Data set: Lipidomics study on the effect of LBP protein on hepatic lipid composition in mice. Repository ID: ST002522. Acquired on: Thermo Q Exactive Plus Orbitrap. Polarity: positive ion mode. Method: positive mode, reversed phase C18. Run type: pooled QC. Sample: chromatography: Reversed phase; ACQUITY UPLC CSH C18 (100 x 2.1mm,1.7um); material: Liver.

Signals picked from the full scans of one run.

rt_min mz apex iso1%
10.50 742.5366 1.3e6 -
10.51 770.6040 5.5e6 42
10.51 896.7667 1.1e6 -
10.53 754.5721 1.3e7 51
10.53 764.5217 4.1e6 -
10.53 301.2223 1.7e6 -
10.53 1576.1283 1.5e6 -
10.53 684.8844 1.5e6 -
10.53 274.2731 1.2e6 -
10.53 846.7522 8.5e5 -
10.54 766.6092 9.9e6 49
10.54 1538.1124 2.3e6 96
10.54 1562.1118 1.9e6 137
10.56 736.5849 6.8e6 58
10.56 822.5949 6.7e6 44
10.56 1588.1266 5.2e6 106
10.56 816.5490 4.2e6 48
10.56 653.5495 3.8e6 33
10.56 888.6450 3.7e6 51
10.56 200.1504 2.6e6 -
10.56 832.5814 2.6e6 55
10.56 676.5264 2.4e6 -
10.56 1594.1757 2.3e6 110
10.56 301.2304 2.0e6 -
10.56 200.1561 1.5e6 -
10.56 200.4014 1.1e6 -
10.56 325.2726 1.1e6 -
10.56 605.5127 1.0e6 -
10.56 1554.1441 8.8e5 -
10.56 1580.1602 8.5e5 -
10.58 780.5855 7.4e6 51
10.58 1564.1265 5.1e6 80
10.58 821.5862 1.6e6 -
10.58 1633.1950 1.6e6 -
10.58 1570.1723 1.3e6 88
10.58 209.9051 1.2e6 -
10.60 860.6116 6.3e6 56
10.60 629.5496 2.7e6 -
10.60 627.4953 2.6e6 39
10.60 209.6541 2.5e6 -
10.60 1608.1907 1.7e6 -
10.60 209.6603 1.5e6 -
10.60 550.6263 1.5e6 -
10.60 884.6105 1.1e6 -
10.60 643.4695 9.1e5 -
10.62 848.6510 4.3e6 56
10.62 1582.1711 1.1e6 93
10.63 732.5528 9.9e6 48
10.63 712.2340 4.6e6 -
10.63 620.4877 4.5e6 41
10.63 597.4117 3.6e6 33
10.63 903.8172 1.5e6 -
10.63 669.1782 1.3e6 -
10.63 685.1340 1.2e6 -
10.63 897.7699 1.1e6 -
10.63 879.8168 8.9e5 -
10.65 713.2352 3.9e6 64
10.65 1522.1147 2.7e6 95
10.65 815.6239 2.5e6 -
10.65 738.6002 1.9e6 -
10.65 742.6154 1.8e6 -
10.65 578.5487 1.7e6 -
10.66 1504.1069 6.5e6 96
10.66 774.5399 5.4e6 51
10.66 715.5261 2.8e6 60
10.66 611.5405 2.7e6 30
10.66 799.6385 2.0e6 -
10.66 1546.1152 1.7e6 82
10.66 1455.0940 1.6e6 -
10.66 1590.1797 1.5e6 71
10.66 853.6762 1.4e6 54
10.66 1520.1026 1.3e6 93
10.66 1538.1349 1.2e6 65
10.66 1552.1336 1.0e6 92
10.66 731.4998 9.5e5 -
10.66 496.3390 9.4e5 -
10.68 864.6427 1.3e7 51
10.68 1534.1175 5.9e6 87
10.68 809.5841 4.2e6 -
10.68 642.5813 4.1e6 53
10.68 804.5492 2.9e6 40
10.68 747.6412 2.2e6 -
10.68 641.5495 1.7e6 -
10.68 1530.1291 1.7e6 79
10.68 1178.7594 1.6e6 76
10.68 502.2914 1.4e6 -
10.68 1562.1356 1.4e6 -
10.68 1510.1158 1.1e6 101
10.68 1560.1297 1.0e6 -
10.68 539.4447 9.2e5 -
10.68 914.6599 9.0e5 -
10.70 301.2153 8.2e6 -
10.70 574.4822 1.7e6 -
10.70 624.5714 1.6e6 -
10.70 734.6038 1.2e6 47
10.70 1541.1656 1.1e6 -
10.70 850.7817 1.1e6 -
10.70 766.5737 1.1e6 -
10.72 904.8266 1.3e6 -
10.72 730.5644 1.0e6 -
10.74 523.4501 2.4e6 -
10.74 541.4601 2.4e6 -
10.74 1514.1484 1.9e6 70
10.76 691.5261 1.6e7 48
10.76 714.6028 7.4e6 50
10.76 648.5560 4.4e6 54
10.76 1524.1917 4.0e6 96
10.76 707.5011 3.8e6 54
10.76 523.5076 2.8e6 -
10.76 800.5551 2.1e6 46
10.76 806.6325 9.4e5 -
10.76 1162.7356 8.5e5 -
10.78 669.5449 1.2e7 43
10.78 337.2728 8.6e6 26
10.78 850.6288 5.4e6 49
10.78 807.6341 4.6e6 42
10.78 389.3040 3.3e6 -
10.78 944.7002 2.6e6 49
10.78 763.5201 2.2e6 -
10.78 651.5345 1.9e6 -
10.78 1487.9276 1.8e6 77
10.80 617.5133 1.5e7 40
10.80 313.2728 1.4e7 23
10.80 1550.2045 6.2e6 99
10.80 781.6204 6.2e6 57
10.80 1470.9011 5.5e6 70
10.80 655.4694 4.3e6 38
10.80 742.6112 3.0e6 48
10.80 704.5579 2.8e6 42
10.80 287.2361 2.2e6 -
10.80 856.6415 2.2e6 -
10.80 804.5882 8.4e5 -
10.81 826.6299 7.1e6 70
10.81 918.6843 5.1e6 55
10.81 599.5024 4.9e6 -
10.81 361.2727 4.9e6 22
10.81 589.4796 4.4e6 -
10.83 584.5236 1.1e7 37
10.83 681.4846 4.7e6 61
10.83 1547.2474 3.7e6 73
10.83 625.5176 3.2e6 43
10.83 269.2255 1.2e6 -
10.85 549.4862 1.9e6 -
10.85 1207.7856 1.4e6 -
10.87 301.2243 2.8e6 -
10.87 1542.1771 2.2e6 -
10.87 1603.2427 1.5e6 -
10.87 1556.1607 1.4e6 103
10.87 1598.2006 9.6e5 -
10.88 780.5898 6.3e6 40
10.88 826.5686 3.3e6 -
10.90 1584.1904 5.3e6 104
10.90 387.2882 2.6e6 -
10.90 818.5643 2.1e6 -
10.90 849.7704 1.5e6 -
10.90 1516.1620 1.1e6 -
10.92 864.6450 1.4e7 52
10.92 820.5818 1.2e7 57
10.92 691.5256 8.5e6 45
10.92 202.9194 3.8e6 -
10.92 1599.2783 3.3e6 90
10.92 970.7155 2.7e6 51
10.92 655.5666 2.4e6 -
10.92 823.6390 1.6e6 -
10.92 203.1702 1.6e6 -
10.93 1204.7750 1.4e7 66
10.93 833.6491 1.2e7 51
10.93 202.9133 5.9e6 -
10.93 522.5964 5.9e6 37
10.93 1188.7505 4.8e6 41
10.93 311.2571 4.5e6 -
10.93 734.6041 3.4e6 33
10.93 766.5737 3.3e6 47
10.93 203.1642 3.0e6 -
10.93 736.5856 2.7e6 40
10.93 780.6252 2.6e6 -
10.93 600.5065 2.3e6 -
10.93 1169.7396 1.5e6 54
10.93 817.6787 1.5e6 -
10.93 1558.1689 1.0e6 -
10.95 860.6115 1.5e6 -
10.95 803.6615 1.4e6 -
10.95 1209.7288 1.1e6 -
10.97 902.8127 3.5e6 59
10.97 807.6346 2.7e6 52
10.97 901.8009 2.5e6 -
10.97 899.7881 1.9e6 -
10.97 896.7653 1.9e6 -
10.97 924.8008 1.7e6 -
10.97 850.7824 1.6e6 -
10.97 879.8183 1.4e6 -
10.97 922.7838 1.2e6 -
10.97 764.5707 1.1e6 -
10.97 724.5619 1.0e6 -
10.97 813.5438 9.9e5 -
10.97 708.5060 8.7e5 -
10.99 1187.7486 6.5e6 -
10.99 203.6545 1.4e6 -
10.99 1230.7860 1.2e6 78
11.00 672.5559 1.3e7 39
